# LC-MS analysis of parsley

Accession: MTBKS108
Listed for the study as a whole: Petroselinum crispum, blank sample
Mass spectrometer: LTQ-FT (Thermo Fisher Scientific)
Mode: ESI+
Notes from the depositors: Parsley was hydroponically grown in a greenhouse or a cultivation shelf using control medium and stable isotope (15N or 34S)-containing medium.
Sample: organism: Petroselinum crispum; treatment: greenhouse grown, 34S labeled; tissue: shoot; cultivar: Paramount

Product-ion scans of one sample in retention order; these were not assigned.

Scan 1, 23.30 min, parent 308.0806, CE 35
MZ	Rel. Int.
129.899	70
131.021	3
161.942	24
164.154	3
178.913	100
233.092	19
245.211	4
261.864	5
271.206	3
277.173	4
290.031	23
300.186	6

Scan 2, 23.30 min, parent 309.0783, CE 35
MZ	Rel. Int.
126.899	5
129.960	90
131.032	9
147.050	3
162.056	4
164.096	12
170.072	6
179.037	26
180.076	9
188.015	8
203.014	3
232.962	4
234.178	3
245.165	6
249.119	2
253.135	2
263.087	18
271.088	11
271.815	22
273.259	2
276.969	16
290.036	4
291.203	13
300.372	100
301.312	3

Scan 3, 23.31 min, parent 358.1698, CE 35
MZ	Rel. Int.
130.107	4
132.026	3
147.137	2
148.139	13
160.044	12
177.994	89
196.047	100
294.776	8
298.155	7
340.302	17

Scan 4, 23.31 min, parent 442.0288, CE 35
MZ	Rel. Int.
131.895	15
204.137	62
217.144	17
225.909	25
244.087	20
250.065	14
262.226	33
286.875	31
292.322	17
294.033	25
301.316	27
308.175	50
310.330	28
313.881	16
314.926	34
335.280	13
338.122	16
346.765	46
351.767	21
370.232	100
379.205	25
381.062	23
396.366	33
398.188	31
400.714	36
423.211	49
424.159	46
424.902	54

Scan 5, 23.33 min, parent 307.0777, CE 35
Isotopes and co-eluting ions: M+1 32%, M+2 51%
MZ	Rel. Int.
95.065	5
128.067	7
129.997	100
132.131	5
143.968	13
162.911	7
163.987	69
176.152	68
178.993	6
195.165	8
205.018	6
208.917	5
215.156	9
216.978	7
218.011	6
229.085	5
230.879	5
242.874	36
248.042	11
249.185	6
259.261	4
260.243	4
260.876	48
266.018	8
271.087	22
274.196	5
289.233	73
290.073	7

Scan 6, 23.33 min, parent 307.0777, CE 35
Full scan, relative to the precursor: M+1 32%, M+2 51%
MZ	Rel. Int.
115.838	2
130.018	59
143.985	2
145.972	2
161.942	24
176.976	2
178.966	100
205.966	3
233.053	15
245.204	3
261.934	7
272.091	3
277.146	4
290.159	13
300.244	7

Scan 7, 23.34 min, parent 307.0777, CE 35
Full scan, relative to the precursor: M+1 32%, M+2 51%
MZ	Rel. Int.
126.918	6
130.015	100
131.034	7
145.949	2
162.931	3
164.079	10
170.007	9
175.130	3
178.927	16
179.992	15
181.083	3
188.106	17
202.967	4
220.995	5
233.144	4
234.153	5
243.267	3
245.139	6
251.040	2
262.976	14
267.128	3
272.258	3
276.961	12
280.924	4
290.344	3
291.142	19
291.959	2
301.219	13

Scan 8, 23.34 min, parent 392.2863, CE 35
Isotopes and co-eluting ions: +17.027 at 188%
MZ	Rel. Int.
145.141	3
148.980	100
149.961	86
167.924	18
212.951	4
230.134	2
253.195	3
260.178	5
261.073	7
261.983	2
265.150	3
273.977	3
278.753	14
279.960	27
298.910	4
302.005	6
305.300	2
310.680	4
318.188	2
326.857	3
332.992	5
333.701	2
349.021	3
356.148	7
356.997	4
374.101	7
375.371	4
382.891	5

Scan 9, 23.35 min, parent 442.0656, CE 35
MZ	Rel. Int.
131.940	29
146.877	16
177.146	7
194.064	12
195.940	33
249.159	10
256.950	21
269.148	14
272.143	7
273.141	30
294.028	16
308.249	36
313.273	20
338.056	12
352.114	10
367.952	9
368.765	15
369.897	100
385.365	29
406.280	8
407.101	10
424.135	15
425.073	11
433.352	13

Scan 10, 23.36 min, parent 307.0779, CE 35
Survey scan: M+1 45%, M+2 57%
MZ	Rel. Int.
114.154	4
127.004	4
129.945	99
132.155	8
144.079	6
145.068	7
145.907	4
159.969	7
164.086	40
176.101	100
177.161	4
219.085	6
225.070	5
235.180	4
247.173	18
250.174	8
250.946	4
261.023	28
264.262	5
265.939	14
271.136	13
276.790	6
288.188	18
289.160	90
290.065	5
294.253	7
297.956	41
298.683	67

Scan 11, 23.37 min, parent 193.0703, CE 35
MZ	Rel. Int.
116.985	5
119.072	2
129.026	11
135.009	4
137.036	4
146.906	100
151.939	5
156.952	32
162.995	9
164.984	18
174.943	47
176.024	7

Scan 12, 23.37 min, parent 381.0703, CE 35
MZ	Rel. Int.
116.060	5
127.103	4
130.123	10
137.099	3
144.945	4
156.967	4
177.022	3
200.942	32
223.938	5
248.988	15
251.184	5
251.982	5
263.188	10
264.874	8
288.980	5
292.856	5
308.723	12
320.779	3
334.955	50
337.022	19
339.352	4
347.148	6
363.097	100
363.889	5
364.891	10
